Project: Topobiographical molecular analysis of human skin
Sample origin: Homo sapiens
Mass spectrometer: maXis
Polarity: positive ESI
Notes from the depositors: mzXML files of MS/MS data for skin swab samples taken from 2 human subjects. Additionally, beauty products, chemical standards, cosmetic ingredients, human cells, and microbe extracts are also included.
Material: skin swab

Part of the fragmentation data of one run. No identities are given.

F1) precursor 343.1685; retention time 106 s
{"masses": [332.108,323.058,318.103,314.203,305.253,283.014,274.073,261.020,211.135,202.068,193.996,186.130,181.049,164.079,163.075,156.076,106.036,105.033], "heights": [5,4,5,4,4,3,5,4,5,6,4,5,6,14,100,4,13,52]}

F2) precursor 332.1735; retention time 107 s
{"masses": [307.149,303.134,268.063,264.995,261.123,238.770,227.071,218.025,214.881,200.015,179.051,171.108,167.074,163.076,156.878,150.064,149.060,145.973,137.061,125.061,106.035,105.033], "heights": [5,5,5,6,6,6,5,5,5,5,5,5,6,5,5,21,100,6,11,5,6,26]}

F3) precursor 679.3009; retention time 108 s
{"masses": [655.181,609.237,600.129,525.623,512.159,484.047,368.146,367.145,366.139,365.135,360.177,341.139,339.111,338.109,337.104,305.010,286.922,264.074,261.123,215.018,167.035,164.084], "heights": [2,2,2,2,2,2,3,6,33,100,2,2,2,16,53,2,2,2,2,2,2,2]}

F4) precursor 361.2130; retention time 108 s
{"masses": [319.185,315.074,307.668,283.085,278.116,250.087,237.007,232.951,211.100,189.046,167.010,165.086,164.081,163.076,159.052,154.944,137.062,136.077,123.039,114.095,105.034], "heights": [4,4,4,3,4,4,4,4,4,4,3,4,21,100,3,5,4,4,4,4,23]}

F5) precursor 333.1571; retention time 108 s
{"masses": [331.221,315.078,313.101,291.086,283.035,271.138,271.095,214.045,207.058,188.148,185.087,161.135,156.057,150.064,149.059,138.032,137.062,132.083,130.077,123.044,122.040,105.034], "heights": [7,7,8,6,6,6,6,6,6,6,8,6,6,11,100,6,5,6,5,6,6,39]}

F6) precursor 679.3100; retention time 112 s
{"masses": [548.680,498.168,451.095,432.165,429.305,369.141,368.992,367.139,366.138,365.135,339.112,338.110,337.105,335.100,275.001,271.105,223.101,222.104,163.076,139.038,110.073,105.034], "heights": [4,3,4,3,4,3,3,9,36,100,5,13,40,3,3,3,4,3,3,3,3,4]}

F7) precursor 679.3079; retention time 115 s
{"masses": [651.558,495.089,489.416,487.821,455.158,426.998,409.068,369.110,367.143,366.143,365.137,360.158,339.116,338.149,338.108,337.106,281.048,274.148,253.168,244.102,216.033,163.038], "heights": [4,4,4,4,4,4,4,4,5,26,100,4,4,4,18,44,4,4,4,4,4,5]}

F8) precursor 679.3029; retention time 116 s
{"masses": [668.043,666.333,647.327,562.500,521.118,478.047,394.096,388.104,368.149,367.138,366.138,365.135,359.095,350.080,339.095,338.107,337.104,251.129,225.050,205.052,185.014,110.075], "heights": [4,3,3,3,4,3,3,3,3,5,28,100,4,4,4,9,57,3,4,3,3,3]}

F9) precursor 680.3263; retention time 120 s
{"masses": [678.401,593.785,526.549,482.068,457.868,367.135,366.139,365.197,365.137,361.991,342.007,338.109,337.104,335.056,308.185,281.108,266.146,265.038,261.007,142.945,136.072,115.985], "heights": [4,5,4,4,4,11,28,5,100,4,4,25,81,4,4,4,4,5,4,5,4,4]}

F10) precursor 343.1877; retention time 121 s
{"masses": [341.110,327.209,302.059,257.071,236.845,228.136,215.140,193.039,190.065,187.110,184.107,168.091,164.080,163.076,154.079,127.081,125.061,123.046,116.074,110.034,105.034,86.002], "heights": [5,4,5,6,4,4,5,5,5,10,5,6,23,100,5,4,4,4,4,4,35,4]}

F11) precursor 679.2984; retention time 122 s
{"masses": [669.780,666.989,652.501,651.283,550.096,429.095,388.131,367.141,366.138,365.136,339.119,338.108,337.104,327.090,301.068,281.992,265.099,263.047,243.100,239.065,207.069,140.036], "heights": [3,2,2,2,3,2,2,7,23,100,4,9,48,2,3,2,2,2,2,2,2,2]}

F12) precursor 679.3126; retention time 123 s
{"masses": [658.054,619.626,532.088,467.224,457.030,443.652,394.155,366.140,365.136,344.991,339.144,338.108,337.250,337.104,334.156,327.083,245.041,197.026,187.064,171.102,149.059,145.102], "heights": [4,5,5,4,4,4,4,27,100,3,4,7,4,51,4,4,4,4,4,3,3,4]}

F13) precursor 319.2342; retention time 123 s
{"masses": [304.139,302.173,301.016,300.147,265.970,260.134,251.119,241.064,227.083,205.074,195.003,192.096,188.074,183.110,182.073,172.100,171.172,171.100,151.044,150.062,133.097,107.036], "heights": [6,6,6,7,6,6,5,8,6,6,7,6,6,6,5,11,7,100,6,13,8,7]}

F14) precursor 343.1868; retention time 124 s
{"masses": [327.204,295.085,285.008,283.185,282.109,243.969,236.154,231.173,214.116,187.113,181.050,171.098,168.096,165.082,164.078,163.075,154.065,151.039,149.057,135.047,106.037,105.034], "heights": [4,4,4,4,4,4,4,5,5,4,7,6,4,7,11,100,5,4,4,4,10,48]}

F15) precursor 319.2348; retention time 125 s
{"masses": [317.192,264.087,263.086,245.135,205.123,201.118,197.085,194.057,192.068,182.055,172.103,171.099,171.059,165.030,151.010,150.944,145.078,139.099,138.044,132.078,107.044,105.067], "heights": [4,4,7,4,4,4,6,4,4,4,11,100,4,5,4,4,4,4,4,7,4,4]}

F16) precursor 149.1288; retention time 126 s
{"masses": [147.116,146.029,138.041,134.094,131.997,130.034,123.080,111.020,106.038,105.071,105.033], "heights": [11,15,12,15,13,13,24,15,13,13,100]}

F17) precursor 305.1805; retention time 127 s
{"masses": [294.181,287.136,257.071,244.976,221.053,216.127,213.095,210.024,185.084,181.066,170.071,169.064,167.005,163.072,152.062,138.063,137.061,130.109,122.038,120.084,107.048,94.039], "heights": [8,12,8,8,8,9,8,10,8,13,9,8,8,8,11,40,100,8,12,7,7,12]}

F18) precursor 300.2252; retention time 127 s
{"masses": [298.148,284.176,283.176,273.110,268.070,264.113,263.115,260.057,259.070,257.246,257.052,239.234,213.089,183.040,175.104,173.092,157.134,137.059,133.090,131.120,126.030,97.969], "heights": [9,20,100,12,11,9,10,10,10,21,10,18,14,8,8,8,8,99,9,10,9,8]}

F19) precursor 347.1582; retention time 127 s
{"masses": [331.124,265.096,246.140,236.074,235.104,219.057,215.108,197.116,187.107,186.088,185.080,177.057,163.074,154.061,153.053,139.038,133.079,126.059,125.060,123.046,110.034,98.975], "heights": [7,8,13,8,7,11,7,7,21,10,100,8,7,16,29,20,11,14,14,7,12,7]}

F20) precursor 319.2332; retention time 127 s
{"masses": [265.144,263.094,234.063,223.086,210.093,207.075,202.149,194.112,189.112,188.066,181.055,178.063,175.117,172.101,171.154,171.100,159.114,159.074,158.115,151.066,149.061,148.051], "heights": [6,10,5,6,5,5,6,5,5,5,5,5,5,17,4,100,5,5,5,5,5,5]}

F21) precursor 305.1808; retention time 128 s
{"masses": [296.107,287.138,285.287,285.101,277.089,273.108,241.092,225.035,217.122,205.098,201.074,188.075,185.083,149.060,142.064,140.060,138.066,137.061,129.106,122.038,103.057,94.042], "heights": [4,6,8,7,5,7,8,4,5,9,4,5,5,4,5,5,12,100,8,7,4,4]}

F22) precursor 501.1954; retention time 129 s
{"masses": [498.496,461.154,457.098,443.769,418.100,382.978,372.226,357.112,337.101,333.101,328.202,313.117,303.118,279.098,253.042,246.054,209.080,184.063,163.069,147.076,138.065,137.060], "heights": [38,29,30,33,29,40,33,29,38,30,32,34,48,32,29,41,29,29,33,34,32,100]}

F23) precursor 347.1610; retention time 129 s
{"masses": [345.150,299.079,228.166,214.125,211.117,209.083,197.089,186.083,185.080,170.056,165.037,163.079,154.061,153.054,139.039,128.063,125.059,111.041,110.036,105.038,99.048,95.012], "heights": [7,5,5,8,5,5,6,7,100,5,5,6,18,15,10,5,15,7,13,5,6,5]}

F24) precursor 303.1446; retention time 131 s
{"masses": [287.135,244.158,241.088,213.092,197.057,188.063,181.164,171.115,171.073,168.080,163.142,156.060,153.069,149.059,138.086,138.060,137.060,132.089,131.106,122.038,120.082,94.043], "heights": [8,8,9,11,8,8,8,16,9,8,7,9,14,7,8,9,100,11,8,14,7,14]}

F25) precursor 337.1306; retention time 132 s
{"masses": [335.145,335.063,320.088,312.661,294.191,282.022,278.066,275.982,250.106,248.101,233.170,227.173,225.101,191.091,184.077,173.079,157.097,115.053,110.071,105.032,96.094], "heights": [48,69,66,66,69,79,69,76,93,66,100,66,72,79,97,76,66,66,69,69,66]}

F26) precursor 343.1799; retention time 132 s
{"masses": [341.158,328.083,327.195,327.015,311.201,291.123,214.118,200.136,187.110,183.117,181.052,164.077,163.075,149.095,147.049,133.089,132.108,116.032,111.977,110.025,106.034,105.033], "heights": [5,4,8,3,4,3,7,4,6,4,3,16,100,3,3,7,4,3,3,3,6,49]}

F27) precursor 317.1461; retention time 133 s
{"masses": [300.054,251.085,236.100,235.096,228.094,221.080,219.054,209.078,205.120,197.081,194.060,182.052,177.051,155.036,151.041,150.063,149.059,147.111,135.049,133.057,130.975,105.033], "heights": [12,9,11,12,11,10,12,25,12,29,27,12,12,11,11,24,100,11,9,9,9,44]}

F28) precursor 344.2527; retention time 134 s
{"masses": [328.196,327.200,311.131,293.142,286.154,282.089,267.154,259.054,253.092,229.070,215.101,211.076,187.103,185.083,164.078,163.075,154.065,153.054,141.104,106.036,105.033,97.061], "heights": [7,28,4,4,4,5,4,4,5,4,6,13,6,32,22,100,4,10,4,6,36,4]}

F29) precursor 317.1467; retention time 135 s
{"masses": [315.199,281.101,269.102,264.095,263.093,253.111,227.089,221.079,210.087,209.081,201.127,197.079,194.056,185.083,163.038,150.064,149.060,136.048,127.036,123.042,106.039,105.033], "heights": [7,24,11,8,26,8,13,13,9,48,7,24,21,9,8,27,100,8,11,8,7,35]}

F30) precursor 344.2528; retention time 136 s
{"masses": [328.198,327.203,323.168,283.174,268.072,263.115,253.088,251.107,239.143,187.106,185.081,184.001,177.110,175.080,168.060,164.078,163.075,152.052,135.049,133.086,106.039,105.034], "heights": [12,12,7,8,6,6,10,6,9,18,25,7,9,6,7,13,100,6,6,35,12,55]}

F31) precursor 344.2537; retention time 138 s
{"masses": [342.245,331.217,328.204,327.202,299.129,283.182,253.083,251.106,250.086,247.115,221.142,221.118,215.101,178.081,177.113,164.079,163.075,151.041,134.091,133.087,106.037,105.033], "heights": [4,4,13,47,4,4,9,6,4,4,6,4,6,4,6,13,100,4,4,19,4,26]}

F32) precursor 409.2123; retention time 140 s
{"masses": [402.157,399.748,386.105,377.260,368.225,353.171,338.069,283.085,278.156,246.091,238.036,226.003,221.047,220.032,211.094,205.083,199.173,184.071,183.115,175.075,145.054,139.052], "heights": [83,63,66,69,71,69,63,83,100,74,71,83,77,83,60,60,63,66,63,60,80,77]}

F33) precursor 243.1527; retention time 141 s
{"masses": [241.141,211.135,209.113,207.139,204.093,198.128,197.129,195.103,181.083,173.068,169.145,169.124,165.073,153.092,132.102,126.034,123.082,119.086,115.981,109.066,105.069,105.034], "heights": [46,14,11,13,10,9,80,9,9,10,10,10,10,15,100,11,10,13,9,13,16,14]}

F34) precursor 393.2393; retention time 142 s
{"masses": [334.296,311.074,307.083,298.091,291.079,287.137,267.081,263.041,247.150,247.062,243.072,236.080,224.165,221.207,216.092,182.081,173.932,149.060,149.022,130.100,110.075,106.068], "heights": [36,41,44,38,38,38,41,34,33,44,41,34,42,34,100,36,33,33,34,39,41,39]}

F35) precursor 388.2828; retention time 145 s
{"masses": [381.676,372.235,371.230,336.211,328.205,327.204,283.182,221.139,208.139,207.138,195.122,189.129,177.111,161.134,149.097,133.085,132.104,123.078,116.066,97.065,95.087,91.051], "heights": [11,26,100,7,7,20,12,8,11,45,8,13,24,15,8,40,10,14,9,6,10,9]}

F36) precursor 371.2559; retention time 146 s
{"masses": [369.303,369.228,369.181,363.134,344.699,327.202,286.154,283.171,277.112,270.173,269.787,266.139,239.146,221.162,221.138,207.087,201.158,177.110,151.115,145.071,133.085,123.041], "heights": [15,11,17,10,10,15,11,15,11,10,11,11,13,9,42,11,9,26,11,11,100,10]}

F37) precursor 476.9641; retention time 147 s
{"masses": [474.515,459.279,441.201,417.251,412.872,386.241,337.104,329.165,315.119,295.105,274.118,263.136,263.087,261.103,245.071,199.077,171.112,160.134,151.039,143.117,134.043,129.101], "heights": [28,30,30,34,31,33,100,33,36,35,39,41,53,27,40,28,32,27,65,83,28,32]}

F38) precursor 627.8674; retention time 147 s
{"masses": [577.274,557.293,481.218,480.256,480.215,447.246,411.706,383.218,381.714,365.137,347.685,334.150,283.147,281.131,265.140,228.134,221.080,215.100,203.063,187.107,129.100,110.070], "heights": [23,23,27,20,51,29,22,21,27,52,24,24,100,25,27,28,33,24,20,21,25,24]}

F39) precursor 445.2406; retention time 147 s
{"masses": [267.146,266.148,265.144,248.136,247.133,229.122,217.121,215.101,201.136,196.091,193.085,189.090,161.054,156.092,149.095,143.085,133.064,120.085,111.046,107.087,105.072,91.054], "heights": [8,25,100,8,23,6,12,6,5,5,5,5,5,5,6,7,7,6,7,7,8,8]}

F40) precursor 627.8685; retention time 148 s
{"masses": [595.275,545.642,494.480,481.215,480.222,469.224,458.217,447.751,440.220,411.705,365.197,365.136,351.146,334.157,333.685,316.160,309.124,284.152,283.152,265.142,187.109,110.073], "heights": [23,19,21,30,29,30,23,27,21,31,23,31,23,28,18,21,18,30,100,26,25,21]}

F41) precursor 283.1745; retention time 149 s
{"masses": [281.136,268.081,265.142,264.138,261.087,251.087,241.976,233.072,220.043,199.055,193.061,189.117,175.114,153.091,141.071,136.079,136.019,125.096,121.045,120.078,110.972,110.046], "heights": [100,38,76,32,33,44,36,35,32,38,35,38,41,64,35,41,35,35,32,32,32,33]}

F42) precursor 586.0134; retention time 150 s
{"masses": [580.282,541.274,481.739,446.752,423.192,413.257,402.216,395.735,356.226,352.160,343.193,337.105,325.195,314.182,253.094,250.125,221.077,199.077,187.105,186.122,129.103,110.071], "heights": [35,28,36,36,32,34,35,36,30,46,31,53,34,30,57,30,41,50,33,46,100,31]}

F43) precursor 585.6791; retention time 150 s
{"masses": [579.636,504.757,490.756,414.263,413.261,390.229,365.137,337.106,325.161,298.141,269.092,267.121,253.092,252.133,229.110,221.076,209.099,189.088,186.124,129.102,126.055,110.071], "heights": [37,33,30,30,35,34,40,64,33,57,32,52,38,30,38,34,32,35,65,100,35,38]}

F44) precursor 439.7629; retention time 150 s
{"masses": [438.241,437.237,435.730,435.483,435.227,434.971,430.971,430.723,430.475,421.102,357.146,325.202,289.132,287.177,267.128,265.137,253.092,221.085,198.130,186.119,129.101,110.071], "heights": [44,100,11,16,31,29,8,20,17,9,8,10,9,8,8,15,10,18,8,8,12,12]}

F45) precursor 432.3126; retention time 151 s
{"masses": [417.263,416.257,415.252,390.944,371.225,335.183,302.975,283.085,264.116,260.089,233.128,221.140,217.131,214.091,199.081,177.113,141.069,137.060,133.086,127.074,117.077,112.091], "heights": [14,17,100,9,12,9,8,8,8,9,7,16,8,8,10,24,9,9,57,7,8,7]}

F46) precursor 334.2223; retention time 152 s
{"masses": [334.222,316.193,292.162,250.081,247.166,232.056,225.172,215.137,202.053,201.125,193.078,187.026,184.107,175.072,173.131,160.133,150.062,149.060,147.077,143.002,106.035,105.034], "heights": [11,13,7,8,32,6,7,8,6,24,7,7,6,16,7,44,9,100,11,7,6,24]}

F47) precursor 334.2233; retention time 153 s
{"masses": [332.220,322.104,320.113,316.188,289.074,279.999,277.125,250.074,249.117,247.165,201.123,173.128,160.132,152.084,151.067,150.063,149.060,135.051,122.016,106.981,105.032,103.061], "heights": [7,6,8,9,7,6,7,7,6,14,10,19,39,7,7,10,100,6,6,6,10,6]}

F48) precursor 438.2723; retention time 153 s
{"masses": [399.112,398.219,368.709,362.100,358.123,326.174,316.056,309.159,256.154,256.084,243.078,230.034,223.092,219.160,195.072,181.063,173.126,170.059,164.007,143.979,129.106,120.087], "heights": [56,53,60,65,72,58,60,100,58,58,53,67,53,58,95,51,53,56,67,63,53,53]}

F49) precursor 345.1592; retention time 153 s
{"masses": [321.052,309.110,291.103,263.112,258.079,255.095,245.085,242.058,225.092,222.027,215.099,212.083,211.074,204.122,202.075,181.048,178.079,165.076,164.079,163.075,106.037,105.033], "heights": [8,5,11,6,5,5,7,5,6,5,8,8,28,5,9,20,6,6,14,100,6,59]}

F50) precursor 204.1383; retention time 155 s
{"masses": [202.179,180.088,168.054,167.108,162.100,159.123,158.119,157.070,154.064,151.149,146.962,145.023,144.115,143.109,138.060,132.102,132.046,123.082,117.000,113.968,105.034,97.063], "heights": [23,6,5,6,5,14,100,5,5,5,5,5,5,18,6,15,7,10,5,6,5,5]}

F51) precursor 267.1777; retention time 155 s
{"masses": [265.143,265.107,250.113,249.113,239.034,231.122,221.158,219.106,208.103,207.097,204.076,201.139,199.085,195.075,191.138,173.096,173.061,145.067,121.068,116.063,115.055,91.054], "heights": [49,37,27,100,15,26,21,19,15,35,16,15,20,18,14,16,15,22,13,15,39,15]}

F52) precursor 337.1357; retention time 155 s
{"masses": [335.143,321.141,320.725,319.163,293.177,284.840,278.779,275.259,271.144,264.116,223.044,219.099,193.094,181.079,166.063,157.095,156.104,147.080,143.107,139.050,131.084,122.040], "heights": [100,78,54,60,44,52,44,52,56,50,44,46,44,42,58,42,52,48,54,46,56,44]}

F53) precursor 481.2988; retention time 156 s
{"masses": [463.184,460.224,347.055,337.105,316.126,315.125,307.137,297.104,286.979,282.082,272.111,271.135,251.138,249.069,239.085,234.064,188.148,185.106,181.065,138.063,137.060,123.039], "heights": [16,13,13,13,17,46,13,13,14,19,14,14,13,13,19,13,15,13,15,29,100,13]}

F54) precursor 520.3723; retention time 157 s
{"masses": [516.881,505.317,504.314,503.304,502.254,477.495,463.231,345.135,338.109,337.107,309.114,294.153,265.109,221.083,219.100,203.109,195.033,189.093,177.111,136.075,133.086,130.061], "heights": [12,14,14,100,15,11,10,15,16,57,10,11,11,10,11,10,16,21,27,11,29,11]}

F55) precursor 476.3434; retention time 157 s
{"masses": [474.293,469.737,461.289,460.282,459.390,459.338,459.279,441.273,415.256,387.138,383.219,371.231,327.201,318.670,309.189,279.131,265.160,233.080,221.140,195.061,177.113,133.086], "heights": [7,6,8,31,6,6,100,7,14,7,6,8,6,6,10,6,13,5,10,7,25,20]}

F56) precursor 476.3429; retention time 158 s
{"masses": [461.287,460.285,459.280,415.256,387.172,371.225,309.193,291.126,283.174,279.143,268.167,267.155,265.166,239.154,233.084,221.139,202.124,177.115,134.091,133.088,132.086,131.072], "heights": [20,27,100,8,8,14,6,7,6,9,6,6,8,6,6,16,5,22,4,49,5,6]}

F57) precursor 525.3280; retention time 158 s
{"masses": [523.326,507.136,434.176,406.021,394.727,372.088,347.147,343.108,338.099,337.103,307.144,285.062,283.148,267.162,226.149,220.111,219.116,189.090,181.058,164.050,159.087,137.057], "heights": [49,33,33,34,39,33,35,43,43,100,42,32,41,30,32,34,46,39,56,33,33,32]}

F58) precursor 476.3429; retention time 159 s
{"masses": [461.286,460.281,459.280,438.279,417.674,416.256,415.254,371.224,329.103,309.188,302.114,280.143,267.164,265.166,239.148,231.064,221.140,177.112,147.077,136.080,134.095,133.086], "heights": [7,34,100,5,5,5,12,6,7,10,5,8,11,9,5,6,21,44,5,5,5,24]}

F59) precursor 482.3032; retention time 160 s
{"masses": [423.725,409.172,402.089,399.680,350.102,340.145,338.109,325.155,323.108,291.100,279.025,265.107,253.108,251.042,243.131,209.129,201.009,190.059,143.124,141.111,125.057,112.087], "heights": [82,76,73,79,71,82,71,71,71,71,76,73,100,73,79,76,68,68,73,76,68,73]}

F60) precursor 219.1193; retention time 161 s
{"masses": [202.091,201.093,190.093,189.090,188.078,176.081,174.094,173.080,158.070,157.066,155.067,147.073,145.066,144.056,141.070,138.048,137.056,128.061,115.056,112.049,105.034,103.055], "heights": [43,57,40,100,33,26,24,44,28,44,39,24,30,56,39,28,24,30,77,26,58,39]}

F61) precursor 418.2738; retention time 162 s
{"masses": [416.650,407.489,402.236,399.919,397.731,385.714,359.016,356.951,336.109,324.084,317.124,281.204,271.134,248.131,247.129,202.127,183.111,137.111,132.103,129.100,102.050,98.024], "heights": [22,24,23,24,51,26,24,29,25,28,26,33,24,32,36,25,40,21,100,44,23,25]}

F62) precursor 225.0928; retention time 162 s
{"masses": [208.068,207.065,192.041,191.145,189.131,175.039,173.134,151.112,151.022,150.136,150.026,149.095,149.049,149.024,147.044,141.960,137.096,121.027,119.999,119.050,99.049,91.051], "heights": [18,100,11,9,7,37,9,9,7,7,7,10,9,15,7,8,9,7,7,13,7,7]}

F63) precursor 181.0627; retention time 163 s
{"masses": [179.107,179.070,172.039,171.063,165.089,153.052,151.071,150.046,149.027,147.082,142.027,141.956,137.099,137.055,137.020,133.101,125.059,123.037,110.040,108.022,97.030,95.014], "heights": [28,37,31,46,31,100,28,40,42,34,31,22,31,42,33,64,37,30,40,30,33,36]}
